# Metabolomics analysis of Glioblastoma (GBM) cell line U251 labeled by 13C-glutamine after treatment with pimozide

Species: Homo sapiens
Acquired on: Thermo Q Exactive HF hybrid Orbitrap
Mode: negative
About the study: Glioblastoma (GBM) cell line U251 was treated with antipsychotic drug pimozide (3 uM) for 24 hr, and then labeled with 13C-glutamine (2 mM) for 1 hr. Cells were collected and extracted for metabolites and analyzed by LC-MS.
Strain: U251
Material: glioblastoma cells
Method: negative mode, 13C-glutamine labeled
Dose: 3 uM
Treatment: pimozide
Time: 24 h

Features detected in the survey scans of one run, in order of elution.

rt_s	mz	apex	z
104	150.040	3.6e5	-
104	151.043	1.9e5	-
104	149.034	2.5e5	-
104	71.014	2.3e5	-
104	396.045	2.1e5	-
105	309.976	2.9e5	-
105	288.998	2.6e5	-
105	115.004	1.3e6	-
105	338.988	3.6e5	-
105	222.099	3.9e5	-
105	698.079	3.6e5	1
105	543.965	3.5e5	-
105	132.946	1.9e5	-
106	179.057	2.1e5	-
106	481.977	4.6e5	-
106	210.029	2.4e5	-
106	225.061	1.9e5	-
106	83.025	1.7e5	-
106	157.012	1.6e6	-
106	102.957	1.0e6	-
106	146.983	9.2e5	-
106	92.928	6.4e5	-
106	150.079	5.8e5	-
106	94.925	4.3e5	-
106	201.038	4.1e5	-
106	527.969	2.4e5	-
106	308.098	1.8e5	-
107	104.954	3.7e5	-
107	148.980	2.9e5	-
107	154.928	1.9e5	-
107	195.811	8.9e5	-
107	187.042	3.9e5	-
108	199.805	5.4e5	-
108	158.847	2.5e5	-
108	197.808	1.1e6	-
109	128.960	3.2e5	-
111	176.056	2.7e5	-
111	248.978	4.4e5	-
111	252.992	3.6e5	1
111	213.002	2.4e5	-
111	409.041	2.0e5	-
111	173.009	5.1e5	-
112	115.022	1.5e6	1
112	217.016	3.2e5	-
112	114.019	1.3e6	-
112	177.023	3.1e5	-
112	113.015	3.7e5	-
112	198.040	2.4e5	-
112	263.020	2.3e5	-
113	69.009	3.2e5	-
116	287.994	3.8e5	-
117	322.044	1.8e5	-
117	608.080	1.7e5	-
119	216.031	2.7e5	-
120	199.805	2.6e5	-
120	628.056	2.0e5	1
120	607.077	4.0e5	-
121	195.811	4.4e5	-
121	197.808	5.5e5	-
122	158.847	1.7e5	-
122	164.836	8.9e5	-
126	206.067	2.8e5	-
127	152.047	7.8e5	-
128	253.144	1.8e5	1
128	302.099	2.6e5	1
128	128.933	1.7e5	-
129	126.936	2.5e5	-
129	271.057	4.6e5	1
130	130.051	4.8e5	-
131	178.054	3.2e5	-
131	171.103	2.5e5	-
132	157.087	1.8e5	-
132	293.175	2.1e5	1
132	159.103	3.2e5	-
132	211.098	3.1e5	1
132	143.071	2.0e5	-
132	199.097	1.9e5	-
132	201.150	2.6e5	1
133	253.083	1.2e6	1
133	185.082	2.8e5	-
133	187.134	2.7e5	-
133	270.207	3.7e5	1
133	129.056	3.0e5	-
133	213.015	2.5e5	-
133	255.066	5.4e5	1
133	187.098	5.2e5	1
133	173.118	2.5e5	1
134	239.129	3.2e5	1
134	145.087	2.6e5	-
134	121.029	5.4e5	1
135	278.152	1.6e6	1
135	310.163	5.5e5	-
138	127.001	2.8e5	-
138	204.944	2.1e5	-
139	173.118	3.3e5	1
141	132.049	3.6e5	-
141	201.040	2.8e5	-
141	131.045	2.4e5	-
141	169.029	1.9e5	-
142	231.062	2.8e5	-
142	129.039	2.1e5	-
143	254.071	2.1e5	-
144	159.103	9.8e5	1
144	138.020	5.8e5	-
144	225.055	2.8e5	1
144	131.071	6.1e5	1
144	157.051	2.6e5	-
144	145.087	1.4e6	1
144	228.993	1.7e5	-
144	250.121	1.8e5	-
145	182.989	3.3e5	-
145	177.040	1.7e6	1
145	166.015	4.6e5	-
146	248.023	3.2e5	-
147	117.056	3.5e5	-
147	175.016	3.0e5	-
148	178.026	6.9e5	1
148	131.071	2.4e5	-
148	200.129	2.4e5	-
148	129.019	9.8e5	1
148	132.029	2.0e5	-
148	177.023	1.7e6	-
148	133.033	6.0e5	-
148	174.013	2.3e5	-
148	176.019	4.8e5	-
149	253.040	4.3e5	-
149	88.039	1.8e5	-
149	328.058	1.8e6	1
149	333.075	1.2e6	1
149	313.088	1.1e6	-
149	359.995	1.8e5	-
149	344.031	1.7e5	-
150	160.061	1.0e6	1
152	640.158	2.1e5	-
152	272.088	2.2e5	-
152	111.009	1.4e6	-
152	309.087	1.1e6	-
152	310.090	9.0e5	-
152	618.177	7.9e5	-
152	613.161	6.1e5	1
152	623.194	2.8e5	1
154	115.022	7.9e5	-
154	114.019	6.0e5	-
154	113.015	1.9e5	-
154	71.014	3.1e5	-
155	235.028	2.3e5	1
155	74.024	3.0e5	-
155	118.014	1.1e6	-
156	187.005	2.1e5	-
157	304.078	2.1e5	-
157	86.008	1.7e5	-
161	217.016	2.2e5	-
166	190.929	7.8e5	-
166	146.939	4.0e5	-
166	217.083	3.8e5	-
169	177.040	4.4e5	1
169	168.067	3.3e5	1
170	259.004	3.5e5	-
170	159.030	3.6e5	-
172	134.865	8.1e5	-
173	132.868	8.2e5	-
174	164.836	1.1e6	1
174	132.049	1.9e5	-
175	118.014	4.7e5	-
175	115.004	1.8e6	-
175	119.017	1.7e6	-
175	158.847	2.4e5	-
175	136.863	3.0e5	-
175	117.010	2.0e5	-
176	186.114	4.4e5	-
177	193.073	1.9e5	-
177	177.023	6.5e5	-
177	178.026	2.7e5	-
177	176.019	1.9e5	-
177	350.895	1.7e5	-
178	348.898	1.9e5	-
179	130.051	3.6e5	-
179	334.890	2.4e5	1
179	244.005	2.3e5	-
179	332.893	3.5e5	1
179	370.867	2.3e5	-
180	210.023	2.2e5	-
180	368.870	2.3e5	1
181	289.067	5.8e5	-
182	160.062	5.4e5	-
183	275.845	2.6e5	1
184	281.855	2.1e5	-
186	121.033	1.5e6	-
186	293.893	9.0e5	-
186	288.876	2.8e5	-
186	297.887	2.6e5	-
186	295.890	8.3e5	-
187	279.858	3.1e5	-
187	290.873	2.7e5	-
190	148.007	2.4e5	-
195	147.030	2.8e5	-
200	215.868	4.0e5	-
200	259.816	7.4e5	-
200	206.973	2.2e5	-
201	217.865	2.6e5	-
201	125.873	4.0e5	-
201	127.870	2.5e5	-
201	174.840	2.0e5	-
201	209.834	3.8e5	-
201	193.816	5.1e5	-
201	198.808	2.4e5	-
201	196.811	1.9e5	-
202	205.840	1.3e6	-
202	207.837	1.2e6	-
202	181.838	3.9e5	-
202	179.841	4.5e5	-
202	332.893	2.5e5	-
202	370.867	1.7e5	-
202	368.870	1.7e5	-
203	201.802	1.0e6	-
204	172.843	2.0e5	-
205	281.874	2.7e5	-
205	277.860	2.8e5	-
205	283.871	2.7e5	-
206	348.898	1.8e5	1
206	155.866	3.8e5	-
206	178.978	4.5e5	-
206	259.004	2.5e5	-
207	153.869	5.5e5	-
208	292.926	2.6e5	-
209	290.929	2.9e5	1
209	198.075	2.8e5	1
209	276.017	2.7e5	1
210	131.091	2.2e5	-
210	148.007	2.7e5	-
211	174.041	3.0e5	1
211	244.005	2.3e5	-
213	193.073	2.8e5	-
214	262.056	1.9e5	-
214	279.039	1.3e6	1
214	243.062	4.0e5	-
214	383.122	1.7e5	1
215	248.054	5.5e5	-
215	181.070	1.0e6	1
216	137.036	2.3e5	-
216	130.051	1.3e6	-
216	289.067	2.4e5	-
216	73.029	1.7e5	-
216	191.020	5.6e5	-
217	195.033	2.7e5	-
218	86.008	1.9e5	-
219	240.051	8.6e5	-
219	342.044	1.2e6	1
219	418.979	3.6e5	-
219	325.078	3.1e5	-
219	110.025	3.1e5	-
220	147.030	7.1e5	1
220	231.931	1.3e6	1
220	641.132	6.8e5	1
220	154.062	2.6e5	-
220	419.987	1.1e6	1
220	663.114	2.6e5	1
222	145.992	4.4e5	1
226	402.984	2.3e5	1
226	199.805	1.8e5	-
226	195.811	2.9e5	-
226	197.808	3.6e5	-
229	150.056	2.2e5	-
230	237.007	3.7e5	-
230	175.025	3.2e5	-
230	187.942	2.2e5	-
230	204.043	2.6e5	-
231	205.035	4.9e5	1
231	178.018	2.0e5	-
231	198.075	4.2e5	-
232	245.078	2.2e5	-
233	276.017	4.1e5	1
233	99.926	1.0e6	-
233	162.023	5.0e5	-
234	164.836	2.9e5	-
234	290.929	2.3e5	-
234	160.842	9.4e5	1
234	213.010	4.3e5	1
235	162.839	9.1e5	-
235	285.072	4.3e5	-
235	292.926	2.1e5	1
239	149.995	1.2e6	1
241	139.002	2.3e5	-
244	130.051	1.3e6	-
244	145.992	3.7e5	-
244	253.083	3.6e5	1
245	248.054	5.5e5	-
245	96.960	5.2e5	-
245	124.955	2.6e5	-
246	98.949	3.8e5	-
246	383.122	3.2e5	-
247	244.985	3.9e5	-
247	308.997	3.4e5	1
247	180.989	2.9e5	-
247	181.070	1.5e6	-
247	98.956	3.6e5	-
248	192.991	1.9e5	-
248	128.997	1.8e5	-
249	194.988	1.2e6	1
249	293.179	6.6e5	1
249	226.995	6.2e5	-
249	309.174	3.3e5	1
249	162.999	2.3e5	-
249	168.989	5.9e5	-
249	212.979	3.3e5	-
249	341.004	2.3e5	-
249	373.011	1.9e5	-
249	279.163	2.1e5	1
249	353.200	2.0e5	1
249	262.056	1.8e5	-
250	149.987	4.1e5	-
250	276.991	3.1e5	-
250	355.020	1.8e5	-
250	133.051	4.6e5	1
250	291.007	4.0e5	1
250	323.013	2.3e5	-
250	138.020	2.0e5	-
251	137.036	2.6e5	-
251	259.001	5.4e5	1
251	130.993	1.2e6	1
251	118.993	1.1e6	1
251	174.999	1.8e5	-
251	241.144	1.9e5	1
251	147.066	2.9e5	-
251	181.014	2.2e5	-
252	209.085	3.5e5	1
252	339.200	2.5e5	1
252	103.040	8.5e5	1
253	138.971	3.2e5	-
253	273.016	2.3e5	1
253	241.010	3.5e5	1
253	325.184	6.9e5	1
253	240.974	3.9e5	-
253	209.004	3.6e5	1
253	115.040	2.1e5	-
254	311.168	4.7e5	-
254	175.061	3.9e5	1
254	208.985	2.8e5	-
254	272.981	2.1e5	-
254	347.103	2.7e5	-
255	244.137	9.8e5	1
255	92.996	2.9e5	-
255	352.120	2.1e5	-
255	176.998	6.9e5	-
255	128.018	1.5e6	-
255	172.007	5.6e5	1
255	162.999	2.6e5	-
255	165.019	2.4e5	-
256	127.001	2.7e5	-
257	247.001	2.1e5	-
257	174.023	9.7e5	1
257	228.994	9.3e5	1
257	145.051	6.9e5	1
257	158.082	4.2e5	1
257	201.113	3.0e5	1
257	129.056	2.8e5	-
257	209.045	1.9e5	-
257	170.987	2.4e5	-
257	240.051	4.2e5	-
257	579.027	2.2e5	-
258	204.944	3.0e5	-
259	144.992	1.1e6	-
259	342.044	5.6e5	1
259	68.996	1.3e6	-
259	113.989	1.9e5	-
259	303.055	5.9e5	-
259	322.067	5.1e5	-
259	357.055	2.2e5	-
260	137.024	6.5e5	1
261	264.991	2.2e5	-
262	115.004	3.8e5	-
264	419.987	9.7e5	1
264	418.979	4.2e5	-
264	103.015	3.8e5	-
264	194.906	2.8e5	-
264	209.045	2.0e5	1
265	118.924	9.6e5	-
265	187.098	1.0e6	1
266	279.039	5.4e5	1
266	117.929	4.7e5	-
266	114.934	1.9e5	-
267	136.892	8.7e5	-
267	237.008	1.9e5	-
267	402.983	1.8e5	-
267	281.036	1.8e5	-
267	135.895	2.9e5	-
268	190.071	5.7e5	-
268	264.991	3.4e5	1
268	289.979	1.9e5	1
269	228.994	1.2e6	-
269	247.001	1.9e5	-
270	243.062	3.8e5	-
270	423.161	2.5e5	1
270	289.067	2.3e5	-
270	153.869	8.8e5	-
271	206.973	2.1e5	-
271	102.932	1.8e5	-
271	155.866	6.1e5	-
272	101.934	7.1e5	1
272	173.082	4.5e5	1
